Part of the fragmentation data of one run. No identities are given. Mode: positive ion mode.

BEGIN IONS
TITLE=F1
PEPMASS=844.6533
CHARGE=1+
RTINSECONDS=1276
184.0905 24
268.2457 4
502.5087 2
550.3741 6
661.6576 6
752.7703 2
759.7646 3
760.7490 3
785.6075 86
786.6717 100
787.4675 4
812.6927 5
END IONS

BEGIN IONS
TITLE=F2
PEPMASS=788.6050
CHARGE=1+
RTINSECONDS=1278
184.1171 100
185.1037 20
186.1482 6
END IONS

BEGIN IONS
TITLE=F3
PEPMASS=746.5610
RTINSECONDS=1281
184.0361 54
185.0183 7
603.5691 9
604.6020 17
605.5384 100
728.6182 5
END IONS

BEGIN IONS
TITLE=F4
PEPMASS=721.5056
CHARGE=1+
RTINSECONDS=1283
124.9999 3
184.0732 100
185.0769 25
186.0777 16
END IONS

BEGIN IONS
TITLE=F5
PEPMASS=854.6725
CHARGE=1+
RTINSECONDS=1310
184.1886 5
389.0859 5
423.0822 3
490.4520 9
520.3956 11
522.7418 4
548.2446 4
554.3320 2
568.5438 2
599.6263 3
677.5065 4
695.5883 3
710.7498 3
712.0453 3
735.6030 2
754.7853 2
769.7335 10
772.4193 10
794.6100 9
795.5536 16
796.6794 100
818.3699 4
819.5364 2
820.7880 3
822.7350 4
825.3604 4
830.7424 3
836.4714 4
837.7357 11
845.3332 5
END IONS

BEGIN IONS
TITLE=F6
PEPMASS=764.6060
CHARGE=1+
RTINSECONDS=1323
184.0098 100
184.9967 24
186.0189 10
END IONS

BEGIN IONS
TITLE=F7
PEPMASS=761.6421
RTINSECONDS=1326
184.0158 100
185.0175 28
186.0457 13
743.7176 18
END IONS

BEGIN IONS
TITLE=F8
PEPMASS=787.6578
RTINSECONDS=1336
184.0760 100
185.1044 21
186.2076 6
769.7616 15
END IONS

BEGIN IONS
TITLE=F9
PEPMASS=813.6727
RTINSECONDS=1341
184.0048 100
185.0109 27
186.0714 6
794.6757 6
795.6937 21
END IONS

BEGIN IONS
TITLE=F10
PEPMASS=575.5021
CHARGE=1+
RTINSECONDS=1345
121.1631 5
123.1280 5
133.0547 3
135.0631 8
137.0853 7
145.0358 4
147.0620 7
149.1388 9
151.1369 4
161.1338 5
163.0779 11
175.1624 7
177.1641 6
189.1024 4
203.1904 4
221.1912 4
235.2147 4
237.2502 7
239.1683 27
245.1695 30
247.1625 3
249.2302 5
263.1845 52
265.3104 4
283.2159 3
297.2758 4
301.2368 8
313.2373 84
319.2436 100
335.3170 6
339.2701 12
483.4879 8
501.4371 16
519.4507 5
557.5861 4
575.4969 92
END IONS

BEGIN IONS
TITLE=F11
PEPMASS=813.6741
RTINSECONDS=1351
184.0373 100
185.0179 23
186.0608 8
689.7011 2
753.5876 4
754.6224 4
755.6508 6
794.6964 4
795.6879 27
END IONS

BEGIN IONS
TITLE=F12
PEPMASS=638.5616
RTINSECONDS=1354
337.2262 6
338.2074 15
339.2178 18
340.2294 20
341.3269 16
602.6218 6
603.4995 99
620.6168 7
621.5137 100
END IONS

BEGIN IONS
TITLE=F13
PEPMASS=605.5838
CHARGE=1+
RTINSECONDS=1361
95.0849 4
153.1149 4
225.2207 4
244.8081 4
253.3132 3
272.2964 6
299.2578 81
321.8877 3
346.3333 100
422.9666 3
570.5459 51
572.1828 4
574.1975 4
END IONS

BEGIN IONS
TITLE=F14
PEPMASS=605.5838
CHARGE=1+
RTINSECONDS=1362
299.2500 72
300.2762 4
346.3370 61
569.7289 7
570.5716 78
588.5244 100
END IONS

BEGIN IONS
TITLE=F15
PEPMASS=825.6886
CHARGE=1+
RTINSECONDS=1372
184.0475 100
185.0244 15
442.2785 4
505.2542 3
685.5433 10
703.6695 7
766.6169 7
767.6146 26
783.5704 49
796.5052 4
797.3321 2
808.6877 23
END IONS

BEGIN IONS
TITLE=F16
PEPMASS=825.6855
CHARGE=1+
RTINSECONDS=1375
184.0586 100
185.0475 3
642.6728 3
765.6741 9
766.6215 34
796.3987 4
807.6970 20
END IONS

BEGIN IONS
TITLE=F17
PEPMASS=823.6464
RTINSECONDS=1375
146.9818 5
184.0732 100
185.0770 10
638.5824 5
639.5889 18
640.5917 60
763.5818 11
764.5837 72
823.6550 22
END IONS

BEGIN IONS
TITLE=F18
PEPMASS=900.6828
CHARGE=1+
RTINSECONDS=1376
184.0866 100
542.4833 2
544.5653 3
590.5427 6
601.4664 4
602.4789 4
603.5195 5
717.8101 3
778.6824 6
779.6755 4
780.7715 2
781.6973 2
821.9423 3
840.6243 35
841.7169 37
842.6733 8
870.3304 3
882.7736 8
883.7870 3
900.6924 74
END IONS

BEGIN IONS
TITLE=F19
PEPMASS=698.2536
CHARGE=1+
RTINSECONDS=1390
147.0656 10
149.0448 54
167.0554 10
207.0323 15
209.0114 5
221.0845 100
225.0429 76
227.0217 3
239.0950 40
281.0510 37
285.0096 2
295.1033 28
299.0615 35
313.1136 4
355.0698 9
369.1222 10
END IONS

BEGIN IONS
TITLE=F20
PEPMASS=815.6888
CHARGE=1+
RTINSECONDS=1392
184.0649 100
185.0726 25
186.1080 10
797.7485 26
END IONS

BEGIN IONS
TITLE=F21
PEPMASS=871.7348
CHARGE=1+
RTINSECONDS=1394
184.1193 11
249.2279 4
250.1134 7
251.0820 3
268.1296 14
269.2100 12
313.2898 2
518.3452 3
570.1691 5
688.5678 17
717.2361 5
730.4847 7
786.6819 10
787.6440 31
811.7622 6
812.7435 52
813.6281 100
836.5076 7
862.7466 6
END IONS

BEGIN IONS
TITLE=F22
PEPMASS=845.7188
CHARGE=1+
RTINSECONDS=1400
104.1067 10
113.9711 6
139.1492 5
183.8148 6
184.0732 100
185.0772 13
252.9182 5
262.7319 5
265.2140 6
268.1320 15
284.1939 6
347.3027 6
368.7634 5
381.7572 6
477.3528 5
524.4552 5
625.5919 5
818.9525 6
END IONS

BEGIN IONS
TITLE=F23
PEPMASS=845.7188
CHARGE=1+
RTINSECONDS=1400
184.1216 100
221.0504 4
268.1096 79
269.0615 15
460.2724 13
461.3614 34
499.1575 7
521.3630 15
529.8629 15
530.7664 11
549.6803 6
557.3089 10
572.3349 13
581.4642 7
599.6640 8
607.1142 13
615.2651 7
630.6011 11
632.3783 7
635.5722 7
667.9616 15
721.6031 13
731.0834 6
761.6780 55
785.5851 5
786.5226 29
787.8029 99
789.4290 6
806.7638 13
811.8403 12
813.7109 15
816.2560 35
827.7071 71
836.2198 75
837.1699 13
838.8463 13
END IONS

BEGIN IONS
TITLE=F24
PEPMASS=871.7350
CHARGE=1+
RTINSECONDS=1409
184.0521 19
250.0648 4
268.1561 10
269.0514 7
539.4875 4
541.6351 4
554.4567 3
589.6790 4
599.5146 4
601.8052 8
632.7997 10
649.7344 7
651.6412 3
688.5402 33
689.7657 12
720.2168 5
731.7360 3
736.5267 4
786.6899 9
787.7015 49
795.1433 6
795.7739 35
798.7054 4
800.7057 6
812.5081 73
813.5582 100
817.2938 3
825.5724 7
829.5706 6
832.6051 4
835.7244 11
836.3600 6
839.7058 3
852.7064 5
853.9832 14
854.9724 5
END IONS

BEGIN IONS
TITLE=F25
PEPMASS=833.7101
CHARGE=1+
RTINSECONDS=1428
183.9822 100
385.2116 7
386.2101 9
448.2942 37
449.3138 33
524.1644 4
525.0856 5
618.5920 6
619.6121 3
644.7333 3
774.5512 22
804.2823 30
815.6282 16
824.4053 10
825.2310 3
END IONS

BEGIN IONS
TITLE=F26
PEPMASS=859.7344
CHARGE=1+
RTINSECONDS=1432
96.0213 4
184.0731 100
234.2405 4
311.8061 4
324.0782 4
329.4018 4
367.4284 4
385.2726 12
386.2790 12
392.0630 4
474.3680 7
481.1671 5
500.0553 4
517.1243 4
531.9469 5
572.1790 5
END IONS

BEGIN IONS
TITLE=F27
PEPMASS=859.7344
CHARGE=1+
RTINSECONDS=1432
184.1344 21
385.3368 13
386.3827 7
474.3873 84
475.4108 100
509.3787 3
520.5753 3
538.4565 3
585.6369 3
597.2556 4
600.5392 5
601.9073 2
614.8791 2
619.9321 3
621.6552 8
646.0301 3
677.7906 3
685.3311 3
718.7420 8
756.2804 3
770.6824 3
782.7643 5
799.6744 6
800.6304 20
801.8475 6
823.8851 3
827.7735 4
829.7560 9
830.6523 5
838.0007 3
841.7970 51
842.7122 5
850.9650 4
END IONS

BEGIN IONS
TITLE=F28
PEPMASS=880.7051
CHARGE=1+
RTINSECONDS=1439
184.0700 100
185.1073 19
186.0830 6
593.5617 3
820.7928 5
821.8087 3
END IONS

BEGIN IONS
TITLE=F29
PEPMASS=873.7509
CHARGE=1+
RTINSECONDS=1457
113.9107 5
150.8975 6
151.9273 5
155.8802 6
184.0731 100
185.0755 9
186.0757 10
268.1309 10
312.1971 6
610.7311 7
668.5477 7
END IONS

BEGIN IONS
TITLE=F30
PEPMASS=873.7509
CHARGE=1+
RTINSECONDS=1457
184.1505 19
185.1187 8
251.2899 5
268.0776 44
269.1328 7
273.1191 3
386.2409 5
488.5165 5
508.3461 4
541.5940 3
543.3029 15
546.4612 5
551.5105 7
563.4415 4
594.2915 3
595.4202 4
598.5074 5
633.9223 4
635.7084 6
653.6136 3
669.8019 5
691.8541 5
712.8512 5
732.7043 6
771.7698 6
788.7095 15
789.7682 24
802.7272 3
815.4644 100
816.2001 4
837.6152 4
838.8527 8
841.7647 5
855.7391 56
856.8648 8
864.7067 3
END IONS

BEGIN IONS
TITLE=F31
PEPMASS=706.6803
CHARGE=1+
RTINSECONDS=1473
271.2029 1
328.0702 2
337.2814 10
338.2916 3
339.3614 2
383.2502 1
433.4529 1
437.4132 2
439.4194 3
447.4827 1
453.4236 3
454.2511 4
455.4052 1
549.6057 1
579.5049 13
580.4267 44
581.3145 9
622.1287 1
630.7413 13
634.7521 1
642.7383 1
646.6850 7
648.5910 25
649.8029 2
650.7206 2
653.0018 1
663.5641 1
671.6415 2
688.6976 11
689.7433 9
706.6801 100
END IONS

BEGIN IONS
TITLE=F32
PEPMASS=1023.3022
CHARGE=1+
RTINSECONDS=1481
433.3898 22
437.3567 34
562.1054 18
575.5516 35
602.5691 33
633.2394 18
646.8484 34
679.5562 18
683.3377 22
695.5889 21
698.5251 31
719.5366 17
743.8344 26
755.2940 24
767.3293 29
826.8424 22
839.6014 38
840.9146 43
841.9033 20
849.5137 21
854.0364 31
859.5358 25
865.4575 44
872.7051 28
878.6556 31
926.9949 19
938.8930 64
947.6816 30
955.6008 20
963.7484 94
965.0328 91
984.8311 27
987.8962 88
994.7104 56
1004.6360 19
1005.8351 100
END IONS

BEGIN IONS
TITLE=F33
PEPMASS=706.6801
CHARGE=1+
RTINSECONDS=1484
184.0377 5
263.2293 2
294.3043 4
367.3115 2
411.3363 5
412.3818 3
433.3456 8
436.2960 13
437.4333 2
439.1724 7
440.3347 8
454.3049 18
467.3413 8
468.3903 3
523.4885 27
561.5591 3
579.3998 10
580.4100 29
581.4146 6
587.5698 4
606.7183 2
609.5088 9
619.5811 4
621.2922 2
630.6378 11
642.6671 3
645.7303 3
646.5682 19
648.5609 28
663.7106 2
670.5659 4
671.5305 2
688.5831 100
689.6280 19
END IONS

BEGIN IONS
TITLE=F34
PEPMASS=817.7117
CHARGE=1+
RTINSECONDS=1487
184.0409 100
185.0020 9
186.1133 2
693.6837 3
799.7387 20
817.6995 14
END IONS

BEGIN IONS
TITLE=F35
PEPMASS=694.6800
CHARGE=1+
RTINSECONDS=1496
301.2949 3
309.3615 4
366.4473 3
370.2659 2
395.4501 3
423.4457 4
433.4297 2
438.5061 2
456.2799 2
504.3605 3
521.5203 3
522.5328 2
570.6521 6
577.6415 3
588.8629 4
596.8606 2
618.6404 53
621.3997 2
634.2728 3
636.6307 97
637.3390 9
638.3690 4
639.1102 6
650.7692 3
658.6233 2
659.7106 5
676.7514 100
677.5416 5
678.9252 4
686.1265 3
END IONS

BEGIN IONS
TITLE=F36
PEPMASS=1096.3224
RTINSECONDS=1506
402.2520 39
403.3332 30
430.3815 32
630.7205 17
730.3574 21
785.7211 38
786.7050 20
800.6531 18
813.6390 67
814.7607 84
815.7094 17
840.5999 21
907.9028 17
920.9655 29
929.7725 18
951.3347 26
953.6456 31
963.5461 17
977.9771 17
980.6589 26
990.1921 33
993.8030 44
999.6368 17
1007.7714 69
1010.7635 19
1011.6976 58
1014.6555 37
1019.8260 18
1035.9141 23
1036.9862 100
1037.8638 80
1039.0148 21
1046.9823 24
1060.6127 43
1077.8693 92
1079.0194 90
END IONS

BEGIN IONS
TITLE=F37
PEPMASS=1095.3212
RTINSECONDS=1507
402.3254 12
430.3182 17
463.3178 6
512.2317 5
688.7162 5
703.6182 8
729.5757 5
731.5966 5
757.5861 6
785.5787 49
786.5450 34
787.6301 10
813.6160 100
814.5898 30
836.7842 6
837.7948 6
866.8030 7
879.5966 5
912.2219 5
952.5988 7
992.1202 5
1007.2125 5
1008.1018 6
1009.8936 13
1010.7598 13
1013.0169 5
1014.0446 10
1035.1222 7
1035.8071 48
1036.8322 28
1037.7943 12
1051.8961 7
1055.4778 7
1076.4396 6
1077.1394 10
1077.9482 28
END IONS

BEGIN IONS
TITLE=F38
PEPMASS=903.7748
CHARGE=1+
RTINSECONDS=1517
575.5830 3
577.4197 3
595.5821 3
601.5585 11
603.4922 4
604.4958 3
605.4409 3
607.7596 3
621.5321 9
623.4586 9
630.4950 3
646.7567 3
647.6656 5
649.5461 4
672.5281 4
673.6370 2
675.6065 3
741.6868 6
786.0130 2
787.4439 2
815.7141 3
818.6901 11
821.5992 11
835.6935 11
843.5575 41
844.6412 100
845.7800 14
857.8096 3
860.6170 3
867.7469 17
871.8355 5
875.7344 2
884.7952 4
885.8209 19
886.7874 8
895.4507 3
END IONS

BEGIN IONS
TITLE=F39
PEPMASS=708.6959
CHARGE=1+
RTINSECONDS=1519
323.3539 3
341.2961 6
411.4577 6
523.5573 3
607.2114 2
608.6038 3
632.7031 65
650.6823 100
652.3240 2
654.6374 3
671.8882 3
673.7588 5
690.8194 10
END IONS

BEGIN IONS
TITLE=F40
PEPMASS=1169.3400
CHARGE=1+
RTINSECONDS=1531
327.1973 11
519.3601 7
544.5338 10
560.4686 6
589.4848 6
652.4031 21
769.7697 17
776.7689 8
817.5372 10
825.8385 5
835.8035 35
857.8365 8
866.7847 14
882.7595 8
908.5807 21
924.0144 8
929.9239 15
936.9233 6
965.6011 10
968.0984 6
999.4630 7
1016.9625 16
1025.5587 6
1054.7888 18
1084.9342 31
1085.7081 23
1097.4224 8
1110.1997 34
1110.9226 36
1111.8448 7
1112.8461 23
1116.0759 5
1126.8813 11
1135.1016 10
1152.0929 32
1153.0177 100
END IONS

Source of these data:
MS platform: LTQ Velos ETD
Sample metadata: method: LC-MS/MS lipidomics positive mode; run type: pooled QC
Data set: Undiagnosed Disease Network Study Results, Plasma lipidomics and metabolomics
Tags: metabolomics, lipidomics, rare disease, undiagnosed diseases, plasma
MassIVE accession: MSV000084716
